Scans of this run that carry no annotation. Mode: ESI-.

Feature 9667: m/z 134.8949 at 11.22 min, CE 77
(134.895 100)
(120.834 1)
(99.926 15)

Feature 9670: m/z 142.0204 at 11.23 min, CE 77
(131.888 14)
(95.032 14)
(88.050 13)
(60.017 95)
(59.014 100)

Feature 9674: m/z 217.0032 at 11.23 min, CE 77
(217.004 9)
(198.818 4)
(174.993 32)
(81.915 3)
(59.014 100)

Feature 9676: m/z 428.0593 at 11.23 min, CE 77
(346.057 15)
(286.294 7)
(264.267 6)
(134.048 25)
(122.951 7)
(96.970 13)
(78.959 100)

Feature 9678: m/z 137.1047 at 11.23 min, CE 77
(137.105 100)
(99.926 39)
(67.729 10)
(61.773 9)
(55.489 10)
(43.595 10)

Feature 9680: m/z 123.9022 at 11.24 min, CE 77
(123.903 100)
(102.096 14)
(89.110 14)

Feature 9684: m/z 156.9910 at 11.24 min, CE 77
(125.140 6)
(114.935 7)
(72.916 5)
(59.014 100)

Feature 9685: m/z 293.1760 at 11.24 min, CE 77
(293.178 8)
(236.105 56)
(221.155 100)
(220.147 50)
(192.117 10)
(80.031 9)
(58.079 9)

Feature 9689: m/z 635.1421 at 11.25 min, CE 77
(511.065 10)
(361.203 8)
(328.058 100)
(294.072 11)
(250.081 11)
(238.081 21)
(181.059 20)
(168.908 9)
(167.044 12)
(150.018 8)
(128.036 8)

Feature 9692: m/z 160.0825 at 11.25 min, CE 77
(160.082 100)
(143.056 30)
(115.089 17)
(98.063 45)
(70.041 18)
(69.904 10)
(63.890 10)

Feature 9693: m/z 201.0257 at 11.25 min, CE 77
(201.026 8)
(157.036 10)
(62.055 4)
(59.014 100)

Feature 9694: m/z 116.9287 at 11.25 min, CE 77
(116.929 100)
(99.934 4)
(99.926 27)
(73.030 8)
(50.054 3)
(41.055 2)

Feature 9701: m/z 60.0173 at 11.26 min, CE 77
(60.017 100)

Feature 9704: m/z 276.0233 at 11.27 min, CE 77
(229.015 35)
(185.025 31)
(171.009 100)
(168.993 81)
(53.080 24)

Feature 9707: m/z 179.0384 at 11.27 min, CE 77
(135.057 100)
(109.080 58)
(109.041 79)
(62.445 50)
(54.848 50)
(45.202 50)
(43.787 45)

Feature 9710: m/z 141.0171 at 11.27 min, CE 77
(59.014 100)

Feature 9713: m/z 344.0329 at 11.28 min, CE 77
(310.048 49)
(266.054 40)
(254.055 54)
(197.035 68)
(183.020 42)
(165.991 63)
(129.885 35)
(128.035 100)
(75.916 37)

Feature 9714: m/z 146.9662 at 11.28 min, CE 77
(136.052 5)
(135.005 4)
(127.033 4)
(124.938 5)
(118.123 6)
(114.898 5)
(111.126 5)
(99.912 5)
(99.072 4)
(95.021 5)
(92.886 4)
(89.923 5)
(85.079 4)
(77.894 4)
(77.105 4)
(76.933 5)
(66.020 4)
(65.045 5)
(63.093 5)
(61.988 100)
(58.910 5)
(55.043 6)
(53.067 5)
(43.972 4)

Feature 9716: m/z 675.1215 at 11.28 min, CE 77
(389.882 11)
(346.057 20)
(328.059 100)
(294.072 21)
(288.995 10)
(238.081 12)
(221.056 13)
(207.038 14)
(181.060 24)
(167.044 17)
(128.036 17)
(94.997 11)
(78.959 53)

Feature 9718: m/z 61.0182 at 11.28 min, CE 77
(61.018 100)

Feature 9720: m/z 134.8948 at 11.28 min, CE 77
(134.895 100)
(99.926 15)

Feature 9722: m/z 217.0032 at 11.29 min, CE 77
(217.004 11)
(174.993 27)
(80.383 4)
(59.014 100)

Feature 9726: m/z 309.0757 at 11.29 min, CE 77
(265.117 60)
(250.233 35)
(180.067 100)
(144.050 64)
(143.047 58)
(133.835 37)
(128.036 94)
(102.057 46)
(100.014 35)

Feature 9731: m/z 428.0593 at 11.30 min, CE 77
(346.057 20)
(211.001 6)
(206.906 5)
(201.011 5)
(134.048 38)
(96.970 16)
(78.959 100)

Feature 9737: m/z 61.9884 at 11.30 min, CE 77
(61.988 100)
(45.994 7)

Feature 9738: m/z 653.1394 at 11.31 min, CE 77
(425.337 3)
(385.763 3)
(346.057 43)
(134.048 10)
(96.969 21)
(78.959 100)

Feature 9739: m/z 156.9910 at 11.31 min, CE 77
(113.311 9)
(65.156 8)
(59.014 100)
(50.518 8)
(41.051 8)

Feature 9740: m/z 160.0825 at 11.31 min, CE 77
(160.083 100)
(143.056 37)
(115.089 21)
(98.063 45)
(95.950 12)
(85.060 14)
(49.974 11)

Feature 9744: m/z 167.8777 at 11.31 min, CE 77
(167.878 100)
(148.011 15)
(46.063 16)
(45.993 17)

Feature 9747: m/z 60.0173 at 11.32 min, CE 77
(60.017 100)
(59.014 1)

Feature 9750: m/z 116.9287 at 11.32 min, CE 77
(116.929 100)
(113.845 2)
(99.926 36)
(73.030 8)
(57.070 2)

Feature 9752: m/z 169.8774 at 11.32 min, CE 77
(169.877 100)
(140.220 7)
(110.776 7)
(72.009 10)
(51.130 7)

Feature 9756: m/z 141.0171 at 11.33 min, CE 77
(59.014 100)

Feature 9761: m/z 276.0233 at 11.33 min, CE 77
(272.860 24)
(229.015 39)
(197.001 32)
(185.025 35)
(171.009 100)
(168.994 84)
(112.957 28)
(71.070 27)

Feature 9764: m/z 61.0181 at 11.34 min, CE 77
(61.018 100)

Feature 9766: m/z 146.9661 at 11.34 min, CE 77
(61.988 100)
(45.994 4)

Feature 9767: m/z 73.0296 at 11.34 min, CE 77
(73.030 100)
(61.332 6)

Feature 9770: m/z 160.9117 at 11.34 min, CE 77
(160.911 100)
(98.912 14)
(84.009 13)
(52.320 13)

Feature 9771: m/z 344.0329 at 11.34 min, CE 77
(310.046 77)
(218.085 75)
(179.046 77)
(165.992 100)
(159.976 81)
(151.823 74)
(128.035 100)

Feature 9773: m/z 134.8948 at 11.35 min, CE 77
(134.895 100)
(99.926 11)
(67.881 1)

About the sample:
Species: Escherichia coli
Acquired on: Thermo Orbitrap Exploris 240
This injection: dose: 4x MIC; strain: clinical isolate; material: bacterial cell pellet; time: 0 h
Title: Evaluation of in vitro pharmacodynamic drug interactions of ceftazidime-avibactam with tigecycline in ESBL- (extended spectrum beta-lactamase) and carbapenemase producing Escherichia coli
